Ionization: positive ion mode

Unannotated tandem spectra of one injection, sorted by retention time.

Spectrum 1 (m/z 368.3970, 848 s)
74.057   2; 74.069   2; 88.079   22; 93.074   2; 102.097   15;
116.111   10; 130.129   3; 161.134   2; 166.988   5; 186.225   2;
199.972   3; 200.207   67; 201.212   9; 252.966   3; 285.323   2;
324.335   8; 354.131   2; 368.398   100

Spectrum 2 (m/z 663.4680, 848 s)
251.058   2; 327.087   38; 328.085   3; 383.151   53; 384.155   12;
439.214   86; 440.213   13; 495.278   100; 496.277   28; 497.281   7;
551.345   12; 552.342   3; 647.436   2

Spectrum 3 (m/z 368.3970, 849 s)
81.073   8; 88.080   19; 95.091   5; 102.095   9; 109.100   6;
116.103   11; 149.130   4; 157.149   4; 183.205   10; 200.205   90;
200.241   4; 201.210   14; 250.974   7; 256.274   9; 265.034   4;
324.336   9; 326.978   13; 368.399   100

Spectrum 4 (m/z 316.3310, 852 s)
50.977   10; 57.074   9; 67.061   5; 70.070   33; 85.110   5;
88.079   83; 89.084   6; 93.876   6; 100.083   8; 106.089   100;
122.089   6; 179.087   13; 298.304   7; 298.319   6; 298.342   7;
300.330   6; 313.181   11; 316.330   38

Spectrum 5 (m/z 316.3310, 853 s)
68.056   6; 70.069   24; 71.087   9; 86.067   6; 88.080   87;
106.091   100; 120.085   5; 124.965   8; 142.881   5; 148.119   6;
164.905   10; 179.099   5; 191.837   6; 252.893   9; 297.300   13;
298.316   15; 298.347   6; 316.331   83

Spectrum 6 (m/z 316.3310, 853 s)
70.068   11; 85.106   12; 86.062   14; 88.079   100; 89.086   5;
95.088   7; 102.096   22; 106.091   88; 117.914   10; 119.919   7;
136.006   5; 192.090   7; 192.988   5; 195.082   5; 213.119   7;
215.013   5; 298.324   18; 316.331   47

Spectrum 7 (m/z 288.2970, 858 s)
70.068   60; 71.075   9; 85.107   7; 88.079   100; 98.104   5;
106.090   65; 179.012   11; 203.005   6; 205.030   8; 238.934   5;
248.999   16; 251.114   6; 267.000   11; 270.275   13; 270.296   11;
271.295   7; 272.290   8; 288.296   45

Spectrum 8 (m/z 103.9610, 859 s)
65.042   21; 66.053   21; 67.059   34; 92.055   100; 93.062   80

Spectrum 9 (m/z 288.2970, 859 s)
68.050   14; 70.069   47; 83.058   6; 85.102   6; 86.068   6;
88.079   100; 89.082   11; 102.095   19; 106.090   78; 124.024   10;
178.968   8; 222.948   7; 248.989   10; 249.006   8; 250.003   8;
250.975   6; 270.284   14; 288.296   48

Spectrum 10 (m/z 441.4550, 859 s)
212.244   10; 230.255   100; 231.256   12

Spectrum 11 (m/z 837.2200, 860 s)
281.058   1; 837.215   100

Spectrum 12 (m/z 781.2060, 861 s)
780.227   6; 781.209   100; 781.552   1

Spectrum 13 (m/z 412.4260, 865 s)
212.243   26; 213.248   4; 227.208   10; 230.255   100; 231.258   15;
394.413   3

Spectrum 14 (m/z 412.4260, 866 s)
212.244   27; 213.247   3; 227.209   10; 230.255   100; 231.258   14;
394.417   2

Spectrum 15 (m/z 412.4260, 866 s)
212.244   25; 213.248   3; 227.208   10; 230.255   100; 231.258   13;
394.412   3

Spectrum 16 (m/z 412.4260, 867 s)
212.244   26; 213.248   4; 226.219   3; 227.208   12; 230.256   100;
231.259   12

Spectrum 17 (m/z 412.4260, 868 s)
212.244   23; 227.207   8; 230.255   100; 231.257   11

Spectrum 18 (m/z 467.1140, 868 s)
59.996   4; 70.072   4; 88.078   9; 117.124   6; 149.068   4;
200.247   5; 212.019   5; 226.257   7; 231.997   4; 278.104   7;
298.314   11; 361.686   5; 374.167   5; 389.208   6; 390.190   4;
430.312   5; 461.196   4; 467.115   100

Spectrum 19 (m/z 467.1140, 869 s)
88.078   5; 111.123   4; 122.005   4; 141.986   5; 195.011   6;
226.251   4; 237.914   4; 240.251   4; 244.275   4; 298.313   13;
323.091   4; 334.126   4; 339.265   7; 345.170   7; 389.105   4;
421.108   4; 448.168   5; 467.116   100

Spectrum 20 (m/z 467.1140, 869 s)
91.063   2; 102.094   2; 122.088   2; 125.097   3; 157.995   2;
163.026   2; 223.047   3; 226.055   2; 226.971   3; 227.197   5;
234.024   3; 252.960   3; 263.070   2; 280.107   6; 298.316   4;
448.172   3; 450.148   4; 467.110   100

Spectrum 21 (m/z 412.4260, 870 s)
95.086   4; 116.057   3; 212.245   16; 213.248   7; 227.209   11;
230.255   100; 231.259   12

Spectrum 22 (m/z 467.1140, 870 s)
88.078   8; 109.067   7; 109.109   8; 125.043   6; 126.019   5;
153.980   6; 219.974   5; 240.241   7; 241.221   8; 242.253   14;
259.047   6; 280.297   6; 298.316   9; 311.163   16; 318.012   9;
392.089   10; 421.160   6; 467.113   100

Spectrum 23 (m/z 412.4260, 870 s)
81.072   2; 85.106   3; 88.023   3; 95.090   3; 109.107   2;
116.057   4; 212.247   19; 213.256   2; 227.207   11; 228.210   3;
230.255   100; 231.259   17; 232.257   2; 394.422   3

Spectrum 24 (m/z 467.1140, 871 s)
95.087   5; 103.086   5; 123.119   5; 126.047   6; 141.083   5;
178.052   5; 193.020   5; 226.259   5; 240.243   5; 298.321   13;
333.146   6; 345.144   8; 346.152   8; 354.342   5; 364.117   13;
373.042   7; 448.157   5; 467.107   100

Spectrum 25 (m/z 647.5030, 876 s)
81.074   2; 95.093   1; 109.106   2; 121.103   1; 123.122   2;
147.122   1; 149.138   2; 171.089   1; 173.130   1; 187.084   1;
225.096   2; 251.121   2; 335.229   22; 336.234   6; 391.258   7;
392.253   2; 519.380   1; 647.502   100

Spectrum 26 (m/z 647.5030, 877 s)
81.073   4; 95.093   2; 107.083   1; 107.091   2; 119.084   1;
121.106   2; 133.109   1; 135.121   1; 183.085   1; 187.079   3;
225.098   3; 231.827   1; 245.103   2; 251.116   2; 335.227   24;
336.235   4; 391.257   5; 647.502   100

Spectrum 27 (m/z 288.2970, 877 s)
70.068   57; 81.072   3; 85.106   7; 86.063   5; 88.079   100;
89.084   4; 102.097   11; 106.089   97; 107.090   18; 118.075   8;
176.148   4; 178.977   13; 188.993   3; 208.100   4; 224.962   5;
248.995   12; 270.282   10; 288.297   54

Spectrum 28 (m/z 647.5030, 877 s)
81.074   2; 95.089   5; 105.075   2; 107.090   3; 109.106   3;
119.089   1; 121.104   3; 133.106   3; 135.121   2; 162.147   2;
173.135   2; 187.082   2; 224.088   2; 225.095   2; 335.229   26;
336.231   5; 391.255   5; 647.504   100

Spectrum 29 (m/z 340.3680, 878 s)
83.090   7; 84.082   9; 85.066   7; 88.079   58; 96.094   7;
97.068   10; 97.103   9; 98.102   7; 102.096   22; 107.090   10;
110.102   9; 116.110   24; 159.078   9; 214.230   10; 229.246   7;
242.271   9; 325.041   9; 340.369   100

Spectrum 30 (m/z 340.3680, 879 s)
69.074   13; 74.064   11; 83.091   11; 88.081   38; 94.073   8;
95.081   13; 97.071   13; 102.096   43; 116.112   9; 119.083   11;
121.107   9; 172.165   12; 214.225   10; 260.861   9; 270.286   9;
286.162   9; 333.802   11; 340.365   100

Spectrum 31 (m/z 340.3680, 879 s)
71.088   8; 72.084   9; 74.064   21; 80.062   7; 81.075   8;
83.088   8; 85.106   15; 88.081   24; 96.083   6; 100.084   6;
102.096   58; 116.112   54; 117.070   6; 119.093   13; 130.125   21;
158.164   5; 183.036   9; 340.367   100

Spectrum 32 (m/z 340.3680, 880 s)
69.073   37; 71.089   28; 74.064   19; 79.055   13; 81.075   26;
83.089   39; 88.027   18; 88.080   100; 102.092   40; 109.094   19;
116.109   38; 121.105   29; 130.123   14; 137.146   16; 172.172   13;
184.990   16; 202.993   12; 270.287   12

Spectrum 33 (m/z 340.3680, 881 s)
67.058   8; 69.073   4; 71.053   6; 72.047   7; 74.068   4;
77.006   4; 79.055   5; 84.094   4; 88.079   40; 97.071   11;
97.106   12; 100.079   6; 102.096   16; 117.118   6; 121.108   4;
214.226   9; 270.285   8; 340.368   100

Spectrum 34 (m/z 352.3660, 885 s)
84.085   1; 86.101   28; 87.102   1; 112.069   1; 112.081   1;
140.113   1; 142.128   1; 156.143   2; 170.152   2; 352.367   100

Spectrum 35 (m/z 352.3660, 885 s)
84.085   1; 86.100   27; 87.107   1; 95.088   1; 112.079   1;
129.954   1; 140.111   2; 142.127   1; 156.144   2; 270.080   1;
352.367   100

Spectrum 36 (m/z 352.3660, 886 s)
81.075   1; 84.085   1; 86.101   30; 87.106   1; 95.086   1;
142.125   1; 156.145   1; 170.160   1; 352.367   100

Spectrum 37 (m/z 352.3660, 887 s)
84.085   2; 86.100   24; 87.103   1; 95.087   1; 112.076   1;
140.112   1; 142.128   1; 147.901   1; 156.143   2; 170.158   1;
212.004   1; 270.061   1; 352.367   100

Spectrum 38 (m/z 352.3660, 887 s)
73.052   1; 84.086   1; 85.086   1; 86.100   22; 87.107   1;
95.096   1; 112.082   1; 135.117   1; 140.112   1; 142.122   3;
142.138   1; 147.090   1; 156.144   1; 170.986   1; 206.999   1;
213.003   1; 270.057   1; 352.366   100

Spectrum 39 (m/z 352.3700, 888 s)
71.092   1; 84.083   3; 86.101   22; 87.103   3; 93.075   1;
95.087   1; 105.071   1; 105.959   2; 110.097   1; 124.093   1;
140.111   2; 142.127   2; 156.144   4; 173.078   1; 187.006   1;
253.043   1; 270.066   2; 352.368   100

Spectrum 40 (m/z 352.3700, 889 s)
81.077   2; 84.085   3; 85.084   2; 86.101   29; 95.092   2;
97.049   2; 112.080   1; 121.107   2; 140.116   3; 151.869   2;
156.141   3; 194.034   3; 196.828   1; 212.025   1; 213.001   1;
229.046   1; 241.112   1; 352.367   100

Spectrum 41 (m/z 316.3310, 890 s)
70.069   36; 79.060   6; 85.104   12; 88.078   62; 91.066   7;
102.093   40; 106.089   100; 109.104   44; 132.969   8; 165.977   7;
214.109   9; 236.113   7; 246.159   7; 272.313   7; 281.972   6;
298.319   33; 303.112   6; 316.329   51

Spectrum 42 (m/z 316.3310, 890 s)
66.035   6; 70.071   16; 71.093   6; 85.106   12; 88.080   100;
89.082   9; 90.087   7; 98.965   7; 102.094   8; 106.092   76;
107.096   11; 121.919   18; 232.155   9; 254.295   7; 272.302   7;
286.272   10; 298.317   17; 316.332   58

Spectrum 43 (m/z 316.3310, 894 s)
70.057   6; 70.070   24; 71.088   26; 81.074   10; 85.105   13;
86.066   6; 88.080   100; 102.099   15; 106.091   70; 107.081   6;
137.060   5; 168.183   6; 172.087   9; 272.291   9; 292.983   20;
298.317   6; 299.320   19; 316.332   49

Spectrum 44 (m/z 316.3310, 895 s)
70.070   21; 85.102   7; 88.079   100; 91.057   6; 98.967   5;
102.094   5; 103.097   5; 106.089   89; 124.974   5; 131.092   6;
165.081   7; 213.109   6; 231.149   6; 237.119   6; 237.952   5;
275.163   11; 290.160   6; 316.330   25

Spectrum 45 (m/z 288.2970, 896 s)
70.070   45; 71.073   13; 88.080   73; 90.087   5; 102.094   19;
106.090   100; 118.997   4; 121.912   4; 130.068   6; 150.069   4;
150.087   3; 169.085   7; 178.051   4; 178.981   4; 250.976   13;
252.948   9; 270.292   13; 288.299   46

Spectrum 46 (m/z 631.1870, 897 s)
93.070   1; 149.100   1; 175.148   1; 216.053   1; 219.076   1;
227.063   1; 252.157   1; 274.083   1; 288.993   1; 344.025   1;
488.158   1; 499.284   1; 541.356   1; 573.505   1; 574.505   1;
585.404   1; 614.420   1; 631.185   100

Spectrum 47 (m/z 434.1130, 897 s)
81.073   15; 95.090   12; 222.947   19; 223.951   15; 250.949   23;
253.959   30; 263.989   17; 281.027   17; 292.979   28; 306.013   15;
307.001   28; 350.096   25; 351.098   21; 358.023   13; 376.094   13;
377.062   16; 390.084   20; 392.104   100

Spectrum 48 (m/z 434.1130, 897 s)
141.983   27; 164.972   21; 165.985   16; 192.989   22; 249.055   22;
250.952   15; 267.977   16; 290.979   17; 291.975   15; 292.984   48;
293.999   17; 305.998   20; 306.994   43; 320.012   21; 334.018   42;
376.068   30; 392.102   100; 393.113   21

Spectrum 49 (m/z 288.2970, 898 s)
62.063   4; 70.067   57; 77.046   5; 88.080   100; 89.077   6;
102.097   9; 103.096   4; 106.091   80; 132.988   5; 139.966   8;
149.086   4; 151.000   5; 177.012   6; 178.973   8; 207.002   5;
244.272   5; 250.982   9; 271.283   6

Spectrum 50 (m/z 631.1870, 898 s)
73.049   1; 81.075   2; 85.071   1; 95.089   3; 148.067   1;
167.144   1; 184.116   1; 209.042   3; 209.160   2; 314.282   1;
446.234   1; 452.400   3; 486.111   1; 504.380   2; 585.408   1;
602.493   2; 613.387   1; 631.188   100

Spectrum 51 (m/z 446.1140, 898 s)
147.069   56; 149.051   69; 207.042   71; 209.013   24; 210.027   26;
225.046   26; 237.971   47; 307.004   36; 320.005   25; 325.002   31;
341.011   23; 357.001   37; 364.083   30; 369.301   29; 392.094   36;
404.104   100; 406.093   36; 406.119   41

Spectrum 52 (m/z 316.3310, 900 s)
58.070   7; 70.070   7; 81.074   7; 84.096   6; 85.107   35;
86.068   6; 88.080   80; 106.090   100; 107.096   6; 115.967   8;
120.089   8; 147.110   7; 197.205   7; 208.127   8; 224.097   14;
298.315   11; 299.320   11; 316.330   88

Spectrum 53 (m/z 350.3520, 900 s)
56.051   3; 65.044   3; 79.061   3; 81.074   4; 84.085   100;
85.086   7; 103.956   5; 105.955   3; 142.995   4; 170.988   3;
186.000   5; 210.015   5; 211.015   8; 227.048   3; 239.784   5;
268.071   22; 270.072   4; 350.347   50

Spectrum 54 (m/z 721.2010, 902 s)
135.096   1; 148.072   1; 165.069   1; 189.214   1; 239.092   1;
287.199   1; 390.792   1; 452.533   1; 462.089   1; 474.013   1;
478.352   1; 508.483   1; 533.378   1; 601.792   1; 635.360   1;
698.366   1; 708.489   1; 721.203   100

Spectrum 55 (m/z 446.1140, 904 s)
73.052   60; 147.060   39; 147.073   61; 149.049   80; 191.011   41;
203.061   33; 207.041   50; 238.990   30; 278.974   37; 292.090   100;
324.994   75; 341.025   67; 350.088   44; 362.052   31; 362.082   54;
376.068   57; 401.105   34; 405.111   37

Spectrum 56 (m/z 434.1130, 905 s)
141.981   16; 165.984   7; 209.119   8; 264.983   7; 266.974   10;
291.980   6; 292.984   21; 293.976   7; 305.992   17; 308.005   11;
327.974   6; 334.018   7; 350.091   14; 374.099   9; 376.085   14;
392.104   100; 393.089   11; 394.090   10

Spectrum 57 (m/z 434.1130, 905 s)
139.967   12; 141.980   33; 171.945   15; 250.950   11; 252.965   11;
262.970   12; 292.750   13; 292.986   16; 293.990   9; 294.982   13;
305.992   23; 321.019   10; 348.041   9; 350.091   32; 376.077   32;
392.103   100; 393.100   21; 394.227   10

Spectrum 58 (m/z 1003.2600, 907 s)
335.230   1; 353.241   2; 671.501   3; 689.510   2; 690.523   2;
693.497   1; 703.483   2; 704.495   2; 1001.745   8; 1003.267   100

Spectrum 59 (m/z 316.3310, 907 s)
70.069   38; 71.088   7; 88.079   95; 102.096   24; 106.090   100;
118.967   16; 135.073   8; 151.081   8; 156.968   6; 194.115   7;
223.004   7; 238.121   8; 260.162   6; 264.128   7; 272.301   15;
298.318   25; 299.320   6; 316.329   89

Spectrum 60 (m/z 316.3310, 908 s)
70.067   29; 71.073   6; 87.066   6; 88.080   100; 90.097   7;
102.095   13; 106.088   49; 120.933   6; 121.086   7; 124.972   5;
145.110   6; 150.069   5; 212.256   6; 237.123   5; 255.302   5;
261.123   7; 278.156   5; 316.333   53

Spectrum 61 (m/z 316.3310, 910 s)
70.070   10; 71.092   12; 81.076   7; 88.081   86; 89.082   10;
92.060   8; 100.079   6; 102.092   14; 106.087   100; 107.097   34;
119.079   6; 134.908   7; 162.899   6; 213.119   10; 238.200   6;
290.301   7; 298.315   25; 298.331   6

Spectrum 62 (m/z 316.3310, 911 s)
70.065   4; 70.070   16; 70.074   5; 84.081   4; 85.109   8;
88.079   100; 98.004   6; 102.095   4; 104.092   4; 106.091   80;
107.092   5; 118.073   8; 120.916   6; 201.055   5; 278.158   6;
298.315   18; 307.097   30; 316.328   57

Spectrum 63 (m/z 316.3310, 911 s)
62.984   7; 70.070   48; 78.922   4; 85.103   18; 88.080   100;
88.109   8; 104.079   9; 106.092   59; 107.093   7; 108.075   5;
115.964   5; 120.913   6; 150.068   5; 183.079   8; 213.117   10;
220.093   6; 298.324   28; 316.335   56

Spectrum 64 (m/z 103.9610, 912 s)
65.044   75; 67.060   81; 77.040   20; 79.062   42; 92.051   85;
93.062   100

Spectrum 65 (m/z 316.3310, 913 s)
70.069   45; 85.102   17; 86.065   5; 88.078   89; 89.081   5;
90.935   5; 91.060   6; 98.971   12; 102.094   11; 106.091   44;
107.096   5; 235.106   15; 238.109   15; 256.253   17; 274.187   7;
298.323   30; 299.324   6; 316.332   100

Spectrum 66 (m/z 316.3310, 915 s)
70.069   23; 71.093   5; 85.107   8; 88.079   100; 102.094   23;
106.090   47; 115.962   8; 118.916   4; 135.131   9; 173.098   5;
221.065   5; 234.883   4; 235.099   5; 254.290   4; 261.120   5;
275.134   5; 299.320   27; 316.327   29

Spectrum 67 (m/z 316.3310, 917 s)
70.070   18; 71.089   26; 85.103   6; 88.078   100; 89.086   9;
98.962   5; 102.099   11; 106.091   90; 107.098   10; 118.911   5;
135.120   4; 181.035   4; 184.019   4; 222.956   6; 226.263   6;
254.283   4; 298.312   14; 316.327   41

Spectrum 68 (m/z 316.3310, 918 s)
70.067   44; 71.075   7; 71.092   6; 88.078   76; 89.083   7;
102.096   7; 103.098   6; 106.091   100; 107.090   13; 161.907   6;
211.046   9; 213.115   12; 218.094   6; 244.177   7; 266.969   7;
298.316   22; 299.341   8; 316.332   98

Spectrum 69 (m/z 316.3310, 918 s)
70.070   18; 84.086   6; 85.103   17; 88.080   100; 88.107   6;
102.093   21; 106.089   87; 118.913   7; 124.969   11; 138.120   8;
168.083   5; 175.074   7; 202.096   7; 211.097   9; 272.312   7;
296.036   8; 298.322   21; 316.331   35

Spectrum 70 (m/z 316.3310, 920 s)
57.075   6; 70.069   33; 81.073   8; 88.081   100; 88.120   8;
91.055   6; 91.066   7; 102.092   7; 106.093   60; 107.094   11;
116.908   6; 121.093   6; 148.085   9; 184.135   8; 253.288   7;
272.311   21; 298.335   13; 316.328   32

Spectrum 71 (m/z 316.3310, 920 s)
57.077   5; 70.067   12; 71.072   8; 85.106   9; 86.059   6;
86.109   8; 88.081   85; 89.081   5; 102.096   21; 106.091   100;
107.087   5; 134.074   6; 187.110   6; 214.136   5; 272.297   10;
273.316   8; 301.320   7; 316.331   50

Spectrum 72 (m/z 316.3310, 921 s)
69.073   7; 70.069   21; 71.091   17; 85.106   20; 88.079   89;
95.095   6; 102.089   10; 102.098   10; 103.097   5; 106.091   100;
118.914   6; 168.081   6; 211.146   6; 216.175   7; 272.199   9;
285.356   6; 298.320   22; 316.329   99

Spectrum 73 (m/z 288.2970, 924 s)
70.069   34; 85.106   4; 88.079   100; 102.095   9; 106.091   66;
118.968   7; 142.086   5; 150.072   4; 150.083   5; 151.028   4;
178.967   5; 222.940   13; 224.912   4; 226.265   5; 248.998   12;
270.274   6; 270.287   8; 273.156   4

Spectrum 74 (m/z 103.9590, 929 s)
65.044   51; 67.055   100; 77.042   82; 79.057   63; 80.054   26;
92.057   69; 93.062   53
